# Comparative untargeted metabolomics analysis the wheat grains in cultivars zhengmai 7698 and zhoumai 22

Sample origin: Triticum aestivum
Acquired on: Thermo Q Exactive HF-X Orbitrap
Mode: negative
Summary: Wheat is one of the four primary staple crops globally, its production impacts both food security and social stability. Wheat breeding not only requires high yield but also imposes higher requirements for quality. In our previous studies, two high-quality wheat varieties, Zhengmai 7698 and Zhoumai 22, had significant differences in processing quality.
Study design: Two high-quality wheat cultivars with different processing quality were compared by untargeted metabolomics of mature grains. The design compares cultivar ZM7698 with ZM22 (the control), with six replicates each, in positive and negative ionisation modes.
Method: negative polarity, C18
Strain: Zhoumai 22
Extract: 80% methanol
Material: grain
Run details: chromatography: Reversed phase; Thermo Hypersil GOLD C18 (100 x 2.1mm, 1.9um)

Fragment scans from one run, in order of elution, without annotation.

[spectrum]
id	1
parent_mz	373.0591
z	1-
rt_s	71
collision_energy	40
peak_mz|Relative
86.993|5
102.988|9
114.988|16
130.983|62
146.960|13
157.994|7
158.978|100
174.955|18
215.971|9
231.084|17
259.079|23
288.936|14
373.059|16

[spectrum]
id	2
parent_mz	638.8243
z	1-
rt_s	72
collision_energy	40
peak_mz|Relative
158.979|6
213.975|100
228.844|6
277.336|5
300.996|26
408.143|7

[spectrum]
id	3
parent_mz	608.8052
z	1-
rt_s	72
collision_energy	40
peak_mz|Relative
130.983|20
158.980|37
234.059|20
234.928|17
300.994|100

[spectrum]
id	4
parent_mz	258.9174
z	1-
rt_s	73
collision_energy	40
peak_mz|Relative
78.958|50
96.969|6
102.988|6
111.989|8
118.965|18
129.999|5
131.082|6
139.984|8
145.097|24
146.960|77
157.994|34
173.104|4
174.955|100
183.063|5
203.090|6
211.059|4
214.057|12
216.942|9
231.083|51

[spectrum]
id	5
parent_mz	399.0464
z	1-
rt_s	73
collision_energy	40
peak_mz|Relative
78.958|97
96.969|8
108.874|8
145.099|28
152.997|18
160.978|11
171.006|100
180.215|8
214.868|97
300.972|18
301.012|18
399.047|55

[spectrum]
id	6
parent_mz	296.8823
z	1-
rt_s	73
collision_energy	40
peak_mz|Relative
128.959|100
214.018|7

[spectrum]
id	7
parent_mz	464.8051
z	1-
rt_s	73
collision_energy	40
peak_mz|Relative
128.959|100
212.920|12
296.883|5

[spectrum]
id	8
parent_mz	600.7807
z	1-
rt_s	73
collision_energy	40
peak_mz|Relative
52.989|10
73.998|10
112.986|15
214.159|40
214.185|100
300.973|24
338.865|9
435.350|9

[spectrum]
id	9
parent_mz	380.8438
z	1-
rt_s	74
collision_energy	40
peak_mz|Relative
128.959|100
212.920|6

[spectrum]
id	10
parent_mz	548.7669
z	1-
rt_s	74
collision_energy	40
peak_mz|Relative
128.958|100
212.920|15
296.882|23

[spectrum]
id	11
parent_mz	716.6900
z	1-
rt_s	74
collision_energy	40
peak_mz|Relative
111.038|14
128.960|61
144.833|16
209.934|16
275.246|17
296.886|41
300.978|100
651.384|16
710.782|29

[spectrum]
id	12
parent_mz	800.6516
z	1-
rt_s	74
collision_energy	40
peak_mz|Relative
128.960|70
173.858|36
194.907|33
216.891|30
300.986|100
334.795|37

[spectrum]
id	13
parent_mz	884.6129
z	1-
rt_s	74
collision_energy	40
peak_mz|Relative
69.032|8
100.130|7
128.959|15
160.141|8
215.039|100
290.097|9
296.885|12
300.970|15
301.008|26
392.324|9
881.911|9

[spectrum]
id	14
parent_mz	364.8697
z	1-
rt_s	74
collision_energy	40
peak_mz|Relative
112.984|100
128.959|20
196.946|11

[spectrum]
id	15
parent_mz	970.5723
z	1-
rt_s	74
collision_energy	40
peak_mz|Relative
109.071|19
128.960|49
220.070|100
267.893|21
301.002|27
343.126|21
675.190|19
816.993|23

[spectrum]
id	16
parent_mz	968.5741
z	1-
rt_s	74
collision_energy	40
peak_mz|Relative
67.951|13
128.959|13
190.974|16
216.989|100
288.273|12
300.975|23
301.005|18

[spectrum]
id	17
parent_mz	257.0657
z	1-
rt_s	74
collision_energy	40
peak_mz|Relative
131.082|100
156.077|4
173.104|74

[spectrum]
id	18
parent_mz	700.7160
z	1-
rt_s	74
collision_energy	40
peak_mz|Relative
56.993|31
80.024|22
112.985|28
128.960|38
217.998|27
280.912|24
300.970|100
301.014|81

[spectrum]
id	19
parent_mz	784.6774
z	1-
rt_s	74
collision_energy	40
peak_mz|Relative
121.887|12
159.046|15
247.223|10
282.899|11
300.981|100
301.023|13
306.036|10
327.833|11
592.102|10
711.159|31

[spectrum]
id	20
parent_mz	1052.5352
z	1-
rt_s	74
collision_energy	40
peak_mz|Relative
157.972|12
159.019|14
300.984|100
710.001|26

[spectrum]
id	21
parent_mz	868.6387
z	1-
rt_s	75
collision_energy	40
peak_mz|Relative
119.023|33
164.035|32
300.973|100
301.025|47
333.952|31
412.762|35
521.360|38
710.007|31

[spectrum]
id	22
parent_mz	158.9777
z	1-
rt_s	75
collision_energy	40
peak_mz|Relative
75.008|7
86.993|10
102.988|34
114.987|6
130.983|100
158.978|7

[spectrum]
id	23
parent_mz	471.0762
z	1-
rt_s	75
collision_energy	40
peak_mz|Relative
128.959|100
218.886|7
302.849|17
341.109|27

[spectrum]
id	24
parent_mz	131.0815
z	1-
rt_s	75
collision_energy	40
peak_mz|Relative
62.450|100

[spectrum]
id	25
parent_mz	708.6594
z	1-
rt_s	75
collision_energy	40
peak_mz|Relative
73.009|21
118.930|41
300.967|65
301.009|100
514.408|27

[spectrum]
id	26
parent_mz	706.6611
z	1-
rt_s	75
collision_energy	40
peak_mz|Relative
64.060|14
68.102|14
118.930|24
229.017|18
286.856|18
301.000|100
412.235|20
516.877|17
581.883|17

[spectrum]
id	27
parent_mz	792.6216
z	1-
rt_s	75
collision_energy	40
peak_mz|Relative
73.915|29
73.979|34
94.020|31
125.081|34
212.231|33
288.306|35
301.008|100
710.590|47

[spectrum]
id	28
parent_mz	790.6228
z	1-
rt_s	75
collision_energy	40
peak_mz|Relative
96.929|7
213.990|40
214.016|100
300.984|38

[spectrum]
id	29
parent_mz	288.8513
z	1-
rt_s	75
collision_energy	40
peak_mz|Relative
78.959|12
96.969|4
113.035|17
114.020|12
118.930|38
120.927|100
128.959|26
130.958|5
131.045|67
204.978|27
214.937|38

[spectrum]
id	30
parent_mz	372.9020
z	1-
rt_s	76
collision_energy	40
peak_mz|Relative
78.958|6
113.035|19
114.020|14
118.930|39
120.927|47
128.958|17
131.045|100
140.918|4
204.978|25
214.085|52
215.010|8
300.974|9

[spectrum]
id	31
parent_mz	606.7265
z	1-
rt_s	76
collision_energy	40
peak_mz|Relative
79.097|47
108.901|42
110.899|59
113.035|40
131.046|57
177.197|45
288.189|39
300.970|100
301.012|91
508.276|39

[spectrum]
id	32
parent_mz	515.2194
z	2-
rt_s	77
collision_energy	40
peak_mz|Relative
78.959|29
92.928|11
94.925|9
96.922|4
96.969|75
108.893|6
108.901|35
110.898|23
112.897|10
113.036|4
131.047|13
131.083|10
145.062|4
170.904|8
172.899|100
173.106|14
256.770|5
300.992|19
378.941|6
460.674|5
711.686|5

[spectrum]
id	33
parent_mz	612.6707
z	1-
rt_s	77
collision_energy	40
peak_mz|Relative
62.271|29
62.467|42
98.601|35
104.370|31
108.901|46
136.785|30
149.409|29
216.455|31
219.289|73
219.310|52
219.333|32
252.543|33
301.002|100

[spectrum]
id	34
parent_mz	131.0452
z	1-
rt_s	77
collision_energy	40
peak_mz|Relative
50.715|100
62.410|97
64.706|87
88.148|87
114.020|97

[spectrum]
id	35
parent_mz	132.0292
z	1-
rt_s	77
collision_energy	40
peak_mz|Relative
62.372|72
66.377|63
87.694|55
88.040|100
98.233|70

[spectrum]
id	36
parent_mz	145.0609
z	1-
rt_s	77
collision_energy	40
peak_mz|Relative
62.371|98
63.114|88
98.464|100
122.590|87

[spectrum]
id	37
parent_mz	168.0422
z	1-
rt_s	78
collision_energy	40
peak_mz|Relative
78.958|100
79.956|5
96.959|69

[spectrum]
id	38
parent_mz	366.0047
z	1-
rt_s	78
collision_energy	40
peak_mz|Relative
78.958|7
108.901|100
132.031|4
195.051|16
214.205|11
214.231|5
242.080|8

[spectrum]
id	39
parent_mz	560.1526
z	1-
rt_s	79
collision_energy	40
peak_mz|Relative
78.959|57
92.928|85
96.969|21
110.899|36
152.996|22
168.044|37
218.027|100
218.052|43
300.979|28
306.108|24
377.085|87
491.339|19

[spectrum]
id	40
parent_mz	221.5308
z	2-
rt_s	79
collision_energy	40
peak_mz|Relative
57.034|6
59.013|23
71.013|23
72.993|8
73.029|8
78.958|6
81.034|6
83.050|6
85.028|73
89.023|17
92.995|4
99.009|6
99.045|4
101.023|15
102.020|4
102.055|26
111.044|18
113.002|5
113.024|8
125.024|4
128.034|25
129.020|7
131.034|52
134.028|6
145.061|13
146.045|100
147.049|18
161.045|13
203.058|6
217.397|6
217.418|6
218.016|8
300.992|5
